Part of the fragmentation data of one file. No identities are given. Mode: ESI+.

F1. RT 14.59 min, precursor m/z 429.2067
strong (>30%): 174.0535 189.0766 190.0617 205.0722 220.0956
medium (5-30%): 108.0783 146.0577 160.0728 161.0804 162.0557 175.0616 176.0681 177.0768 192.0637 192.0971 204.0648 218.0793 230.1085

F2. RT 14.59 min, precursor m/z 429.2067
strong (>30%): 118.0624 130.0619 134.0578 144.0423 146.0578 158.0579 162.0529 174.0532 176.0689 189.0763 190.0516 204.0642
medium (5-30%): 116.0470 147.0641 148.0695 160.0720 175.0592 205.0705

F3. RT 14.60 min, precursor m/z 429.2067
strong (>30%): 220.0960 397.1792
medium (5-30%): 108.0786 178.0840 189.0768 205.0720 218.0799 221.0990 261.1236 273.1236 299.1399 325.1277 369.1842 398.1836 429.2067
weak (<5%): 210.1104 230.1073 399.1850

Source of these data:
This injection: extract: methanol; method: Agilent 6530 ESI-Q-TOF positive mode, C18, MS/MS 30/50/70 eV; material: standard: Carapanaubine; run type: standard
Dataset: MetaboLights MTBLS142 - GNPS Collected tandem mass spectrometry data on monoterpene indole alkaloids from natural product chemistry research
